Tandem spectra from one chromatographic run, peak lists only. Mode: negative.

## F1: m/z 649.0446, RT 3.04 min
m/e;int
127.870;0.017
213.014;0.042
215.213;0.140
215.239;0.060
233.991;0.017
270.255;0.016
347.012;0.029
387.024;0.026
435.024;0.184
521.026;0.016
580.056;0.023
616.696;0.015
629.040;0.032
649.046;1.000

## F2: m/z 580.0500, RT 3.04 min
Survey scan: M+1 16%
m/e;int
53.957;0.006
64.892;0.008
72.892;0.006
78.107;0.007
219.135;0.017
219.159;0.014
262.205;0.009
299.155;0.007
367.035;0.080
491.045;0.012
559.034;0.017
560.046;0.016
580.050;1.000

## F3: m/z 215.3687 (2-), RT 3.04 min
m/e;int
122.893;0.026
125.872;1.000
126.880;0.063
128.995;0.022
157.862;0.269
159.042;0.025
166.992;0.049
170.870;0.040
182.859;0.043
194.987;0.087
195.006;0.025
219.130;0.030
219.155;0.020

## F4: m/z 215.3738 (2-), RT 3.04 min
m/e;int
122.894;0.036
125.872;1.000
126.880;0.071
128.995;0.028
153.128;0.021
157.862;0.231
166.992;0.056
170.871;0.044
182.859;0.029
194.988;0.079
195.007;0.021
197.118;0.021
219.131;0.040

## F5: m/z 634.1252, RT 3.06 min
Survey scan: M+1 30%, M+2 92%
m/e;int
60.916;0.060
85.868;0.019
160.842;0.887
182.224;0.018
205.160;0.047
391.813;0.019
446.259;0.019
473.284;0.472
599.157;0.076
634.126;1.000

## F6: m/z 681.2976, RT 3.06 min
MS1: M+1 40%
m/e;int
78.958;1.000
92.995;0.061
143.011;0.200
213.014;0.361
285.125;0.134
447.135;0.088
452.036;0.323
453.034;0.659
653.302;0.208
681.296;0.378

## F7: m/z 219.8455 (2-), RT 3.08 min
m/e;int
129.866;0.022
160.842;0.034
161.857;0.009
184.876;0.010
201.834;0.012
201.880;0.010
202.887;0.017
215.517;0.009
215.544;0.019
219.845;1.000
237.856;0.005

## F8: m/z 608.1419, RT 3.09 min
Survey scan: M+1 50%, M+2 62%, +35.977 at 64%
m/e;int
60.916;0.049
71.013;0.042
125.872;1.000
126.880;0.063
155.883;0.093
157.862;0.271
196.886;0.241
209.894;0.141
210.938;0.255
430.043;0.034
473.281;0.021

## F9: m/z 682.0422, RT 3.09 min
m/e;int
60.910;0.051
60.913;0.055
64.897;0.032
78.958;0.888
143.011;0.183
160.076;0.032
213.014;0.349
229.008;0.033
239.012;0.057
285.126;0.082
383.030;0.035
441.009;0.036
447.134;0.045
453.033;1.000
650.056;0.123
653.301;0.126
654.309;0.093
682.042;0.391

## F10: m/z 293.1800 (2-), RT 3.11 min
m/e;int
60.863;0.020
96.959;0.492
206.988;0.012
215.232;0.041
215.258;0.063
252.990;0.030
272.996;0.030
293.180;1.000

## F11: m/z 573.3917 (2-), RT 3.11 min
m/e;int
60.445;0.040
60.916;0.134
61.851;0.043
74.695;0.038
76.380;0.035
160.841;0.057
160.989;0.040
162.839;0.043
166.947;0.039
192.910;0.040
233.235;0.050
288.293;1.000
301.705;0.077
431.957;0.042
513.369;0.075

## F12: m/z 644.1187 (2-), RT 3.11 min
m/e;int
60.564;0.097
68.883;0.071
96.840;0.074
125.872;1.000
147.441;0.068
155.883;0.122
157.863;0.234
162.838;0.065
196.887;0.170
209.894;0.196
210.938;0.201
219.047;0.313
236.380;0.075
302.796;0.064
430.039;0.086
473.284;0.069
599.151;0.083
645.668;0.063

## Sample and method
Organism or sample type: Danio rerio
MS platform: Thermo Q Exactive HF-X Orbitrap
Study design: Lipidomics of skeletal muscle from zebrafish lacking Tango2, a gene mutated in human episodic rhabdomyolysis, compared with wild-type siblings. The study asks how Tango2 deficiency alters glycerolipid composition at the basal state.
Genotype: tango2 mutant
Method: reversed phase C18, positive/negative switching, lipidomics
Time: 4 weeks
Material: muscle
Run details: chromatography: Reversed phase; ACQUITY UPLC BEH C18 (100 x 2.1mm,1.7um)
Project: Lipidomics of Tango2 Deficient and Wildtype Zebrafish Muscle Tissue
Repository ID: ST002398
